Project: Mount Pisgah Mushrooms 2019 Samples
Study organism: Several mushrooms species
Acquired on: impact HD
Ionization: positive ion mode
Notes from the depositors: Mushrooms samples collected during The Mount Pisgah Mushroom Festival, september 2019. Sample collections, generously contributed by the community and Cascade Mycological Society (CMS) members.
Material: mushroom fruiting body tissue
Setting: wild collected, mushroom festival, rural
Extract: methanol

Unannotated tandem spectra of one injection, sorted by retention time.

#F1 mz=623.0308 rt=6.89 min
125.9653 5
269.9220 6
331.9426 13
351.9508 9
393.9631 17
413.9683 15
415.9677 12
455.9825 19
475.9901 20
477.9857 39
540.0046 89
541.0103 5
558.0153 30
623.0328 100

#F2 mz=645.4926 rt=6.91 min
176.0443 13
184.8675 7
255.1077 5
365.1011 7
437.1858 5
643.4788 5
645.4934 100

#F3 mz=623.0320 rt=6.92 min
289.9334 6
331.9445 8
351.9505 7
353.9457 5
393.9633 15
413.9709 9
415.9633 7
455.9794 11
475.9876 16
477.9844 32
540.0047 88
540.9989 8
558.0154 29
623.0312 100

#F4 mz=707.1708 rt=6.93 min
86.0674 5
144.0784 2
236.1337 17
357.0574 3
373.0910 2
446.3448 2
454.3461 3
456.3614 5
472.3569 12
474.3714 32
475.3743 7
622.0282 2
705.5054 3
707.1714 100

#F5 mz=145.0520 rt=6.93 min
62.8936 5
77.0068 7
105.0154 5
128.0231 100
129.0206 15
130.0146 5
145.0528 33

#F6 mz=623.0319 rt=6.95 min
289.9313 5
331.9447 8
351.9482 7
353.9439 5
393.9634 15
413.9694 8
415.9632 11
455.9813 14
475.9898 18
477.9838 34
540.0031 100
541.0084 8
558.0120 33
623.0310 97

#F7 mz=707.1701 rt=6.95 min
86.0654 10
144.0783 8
162.0873 4
236.1330 28
454.3494 17
455.3620 4
456.3631 9
472.3591 34
473.3653 10
474.3749 100
475.3793 24
622.0225 4
705.4989 8
707.1697 38

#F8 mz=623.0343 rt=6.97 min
289.9300 6
331.9424 9
351.9537 9
393.9635 14
413.9704 14
415.9666 11
455.9820 16
475.9896 21
477.9852 36
478.9809 6
540.0042 96
541.0117 8
558.0150 27
623.0327 100

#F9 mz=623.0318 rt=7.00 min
289.9290 7
331.9430 9
351.9503 7
393.9624 24
413.9720 17
415.9669 14
455.9829 22
475.9889 25
477.9845 37
540.0034 100
541.0040 13
558.0134 33
559.0173 7
623.0316 92

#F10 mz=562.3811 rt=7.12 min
86.0658 100
87.0690 8
184.8707 6
242.9268 3
269.1210 3
276.2587 4
281.2783 4
282.2627 14
299.2949 9
310.2950 10
559.3779 4
559.4676 5
559.5155 33
560.5167 13

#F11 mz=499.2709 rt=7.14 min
86.0663 9
184.8657 3
223.0715 3
236.1339 9
497.2874 3
497.3766 4
499.2700 100

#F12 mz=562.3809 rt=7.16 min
86.0661 100
87.0693 7
88.0821 6
176.0451 2
184.9605 2
282.2653 10
283.2754 3
299.2963 4
309.3209 2
310.3004 14
499.2686 3
500.2734 2
559.5164 26
560.5167 12

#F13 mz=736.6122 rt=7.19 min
144.0779 2
236.1325 13
237.1364 2
456.3627 6
457.3648 2
474.3747 35
475.3777 10
476.3802 1
480.3637 3
481.3687 2
498.3759 13
499.3785 5
500.3823 1
736.6111 100

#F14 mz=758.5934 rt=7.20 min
151.1235 4
184.0541 15
209.0591 5
498.3730 8
499.3856 5
500.3832 5
599.5035 11
601.5157 8
655.5291 5
671.5258 100
672.5294 37
673.5353 10
684.5563 11
758.5952 75

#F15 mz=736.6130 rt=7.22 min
144.0776 2
162.0900 1
236.1330 14
237.1372 2
456.3637 5
457.3654 1
474.3746 36
475.3777 10
476.3817 2
480.3636 3
481.3672 2
498.3752 13
499.3796 5
736.6115 100

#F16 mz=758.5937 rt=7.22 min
86.0663 7
184.0534 20
415.2726 7
480.3645 6
498.3747 14
500.3877 5
599.5051 13
600.4994 5
671.5227 100
672.5277 65
673.5280 14
684.5615 18
685.5531 9
758.5943 77

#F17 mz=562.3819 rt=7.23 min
86.0657 47
105.0396 7
281.2830 20
282.2653 100
283.2692 11
299.2913 15
309.3130 17
310.2990 93
311.3054 9
327.3277 34
365.0984 12
559.5119 76
560.3784 7
560.5151 30

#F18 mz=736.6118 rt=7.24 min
144.0777 2
236.1328 13
237.1352 1
456.3638 5
457.3644 2
474.3748 38
475.3776 10
476.3781 2
480.3636 4
481.3643 2
498.3759 15
499.3785 4
646.5149 1
736.6115 100

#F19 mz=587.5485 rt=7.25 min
89.0289 1
132.0766 1
176.0434 2
339.1833 1
421.1854 2
437.1890 1
558.0140 1
585.4214 1
585.5173 1
587.5471 100

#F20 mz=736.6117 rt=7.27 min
144.0780 2
236.1327 13
237.1349 1
456.3629 5
457.3663 2
474.3749 35
475.3777 12
476.3821 2
480.3647 5
481.3700 1
498.3755 14
499.3779 5
500.3830 1
736.6121 100

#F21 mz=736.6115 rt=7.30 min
144.0773 2
236.1328 15
456.3596 5
457.3676 2
474.3744 37
475.3774 10
476.3815 2
480.3672 4
481.3666 1
498.3755 16
499.3760 5
500.3848 1
646.5110 1
736.6114 100

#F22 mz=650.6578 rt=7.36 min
86.0661 100
87.0666 9
190.8818 10
281.2807 7
282.2672 39
283.2741 8
299.2950 26
309.3192 8
310.2976 43
311.2998 9
327.3242 19
565.5642 19
566.5723 11
647.4392 7

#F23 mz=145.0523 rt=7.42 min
62.8951 6
86.0672 4
101.0098 4
128.0238 100
129.0240 22
130.0155 5
131.9348 9
145.0511 31

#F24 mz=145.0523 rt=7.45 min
62.8978 6
77.0071 8
85.0084 3
101.0088 3
121.9403 6
128.0234 100
129.0220 26
131.9371 4
145.0515 29

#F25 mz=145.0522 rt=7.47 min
62.8968 8
95.0212 4
101.0140 6
121.9417 4
128.0237 100
129.0193 25
131.9342 4
145.0530 28

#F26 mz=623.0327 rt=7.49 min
282.2658 8
331.9441 11
373.9576 6
393.9613 17
413.9695 21
415.9629 12
455.9801 20
457.9839 6
475.9875 28
477.9862 29
540.0023 87
558.0172 20
621.4240 5
623.0313 100

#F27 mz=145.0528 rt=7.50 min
62.8962 11
101.0111 8
121.9395 11
123.9413 6
128.0231 100
129.0218 17
131.9358 5
145.0526 24

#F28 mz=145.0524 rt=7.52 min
62.8958 10
77.0072 5
86.0650 4
98.0696 3
101.0084 8
105.0165 8
121.9409 10
128.0239 100
129.0211 19
130.0175 5
145.0537 26

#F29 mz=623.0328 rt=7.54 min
86.0658 9
331.9431 12
351.9465 7
353.9497 7
393.9600 13
413.9714 16
415.9600 9
455.9826 21
475.9851 16
477.9845 40
540.0042 100
541.0082 18
558.0183 21
623.0314 91

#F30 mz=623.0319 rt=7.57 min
86.0663 7
125.9627 7
331.9418 8
393.9652 23
413.9635 11
415.9643 14
455.9811 21
475.9903 22
477.9888 38
540.0029 84
541.0118 10
558.0125 27
621.4059 7
623.0315 100
